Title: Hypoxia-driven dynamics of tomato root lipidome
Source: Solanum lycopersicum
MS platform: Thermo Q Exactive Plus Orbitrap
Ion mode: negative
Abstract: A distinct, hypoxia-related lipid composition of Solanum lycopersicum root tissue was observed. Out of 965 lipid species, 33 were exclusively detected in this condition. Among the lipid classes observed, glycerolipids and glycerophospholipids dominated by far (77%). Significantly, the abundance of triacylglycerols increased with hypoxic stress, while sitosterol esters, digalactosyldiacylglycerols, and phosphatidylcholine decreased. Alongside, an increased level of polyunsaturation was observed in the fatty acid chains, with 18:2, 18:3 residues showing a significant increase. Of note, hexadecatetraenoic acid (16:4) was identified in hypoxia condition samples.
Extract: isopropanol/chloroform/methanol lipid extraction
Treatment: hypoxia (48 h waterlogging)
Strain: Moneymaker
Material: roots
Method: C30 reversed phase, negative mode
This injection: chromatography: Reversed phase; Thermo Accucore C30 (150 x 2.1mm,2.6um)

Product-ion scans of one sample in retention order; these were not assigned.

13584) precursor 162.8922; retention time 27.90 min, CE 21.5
strong (>30%): 162.892
medium (5-30%): 118.991 119.049
weak (<5%): 58.017 99.924 101.923 118.923

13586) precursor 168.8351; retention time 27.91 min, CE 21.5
strong (>30%): 125.096 168.835
medium (5-30%): 71.049 97.065 125.060
weak (<5%): 96.898

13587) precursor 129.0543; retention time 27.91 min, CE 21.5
strong (>30%): 61.987 85.028 92.007

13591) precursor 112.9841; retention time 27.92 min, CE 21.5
strong (>30%): 68.994
medium (5-30%): 112.984

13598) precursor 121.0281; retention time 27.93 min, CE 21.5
strong (>30%): 121.028
medium (5-30%): 70.003 70.007
weak (<5%): 109.071

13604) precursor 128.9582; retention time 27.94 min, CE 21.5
strong (>30%): 70.222 70.226
medium (5-30%): 52.524 85.028 108.157

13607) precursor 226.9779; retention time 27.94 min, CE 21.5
strong (>30%): 112.984
medium (5-30%): 68.994

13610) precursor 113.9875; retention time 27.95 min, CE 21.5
strong (>30%): 68.994 69.998
medium (5-30%): 113.988
weak (<5%): 59.049 97.930

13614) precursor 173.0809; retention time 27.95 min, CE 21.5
strong (>30%): 111.080 173.081
medium (5-30%): 58.051 59.012 61.987 129.091 129.878 137.075

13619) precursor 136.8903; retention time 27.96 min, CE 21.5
strong (>30%): 136.890
medium (5-30%): 70.908 93.033 93.044
weak (<5%): 70.904

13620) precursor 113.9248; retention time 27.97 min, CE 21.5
strong (>30%): 68.994 69.998 113.925
medium (5-30%): 59.048 70.888
weak (<5%): 53.075 57.033 97.930

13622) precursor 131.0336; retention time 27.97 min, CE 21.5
strong (>30%): 87.043 99.924 113.925
medium (5-30%): 68.912 71.955 85.064 126.090

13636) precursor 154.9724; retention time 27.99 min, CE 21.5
strong (>30%): 112.984
medium (5-30%): 58.990 60.986 68.994
weak (<5%): 111.080 154.972

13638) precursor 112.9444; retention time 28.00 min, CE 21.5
strong (>30%): 68.994

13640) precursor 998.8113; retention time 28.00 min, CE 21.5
strong (>30%): 207.825 526.430 553.457 972.095

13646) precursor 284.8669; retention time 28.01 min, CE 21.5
strong (>30%): 252.877
medium (5-30%): 112.984 158.889 252.851
weak (<5%): 71.027 101.886 173.850 205.037 221.830 226.207 271.998 284.868

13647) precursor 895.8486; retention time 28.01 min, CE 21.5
strong (>30%): 895.848
weak (<5%): 79.099 121.843 138.842 184.010 197.991 449.696 626.093 851.855

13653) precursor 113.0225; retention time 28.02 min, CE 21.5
strong (>30%): 68.994

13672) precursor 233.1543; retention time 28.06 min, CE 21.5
strong (>30%): 233.154
medium (5-30%): 70.065 138.999
weak (<5%): 70.062 83.049 97.108 112.984 176.941 188.941 200.939 201.879 201.941

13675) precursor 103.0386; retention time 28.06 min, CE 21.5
strong (>30%): 57.033
medium (5-30%): 59.049 103.038

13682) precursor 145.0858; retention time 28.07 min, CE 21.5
strong (>30%): 100.932 115.919
medium (5-30%): 70.992 83.049 101.059 116.919 145.086
weak (<5%): 99.080 99.924 101.932 116.927

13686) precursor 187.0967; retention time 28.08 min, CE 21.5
strong (>30%): 125.096 187.097
medium (5-30%): 115.919 142.897 143.898 158.892 159.893
weak (<5%): 76.098 93.035 93.041

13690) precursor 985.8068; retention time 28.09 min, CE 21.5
strong (>30%): 95.944 199.220 226.051 419.743 561.349 582.969 736.793 776.193 809.891 910.017

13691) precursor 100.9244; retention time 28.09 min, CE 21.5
strong (>30%): 99.924 100.924 100.932 100.945
weak (<5%): 100.888 100.896

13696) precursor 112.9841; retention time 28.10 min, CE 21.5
strong (>30%): 68.994
medium (5-30%): 112.984

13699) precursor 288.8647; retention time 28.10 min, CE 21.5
strong (>30%): 256.875
medium (5-30%): 162.887
weak (<5%): 70.104 271.106 288.865

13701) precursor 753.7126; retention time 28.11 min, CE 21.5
strong (>30%): 753.712
weak (<5%): 371.374 612.842 709.718 718.077

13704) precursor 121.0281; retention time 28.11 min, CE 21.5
strong (>30%): 69.838 121.028
weak (<5%): 55.823 61.572 78.399 97.267 107.198 113.485

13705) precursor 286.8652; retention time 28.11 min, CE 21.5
strong (>30%): 254.875
medium (5-30%): 70.963 112.984 160.887
weak (<5%): 70.967 106.074 286.866

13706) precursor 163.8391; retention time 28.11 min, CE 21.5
strong (>30%): 69.986 163.839
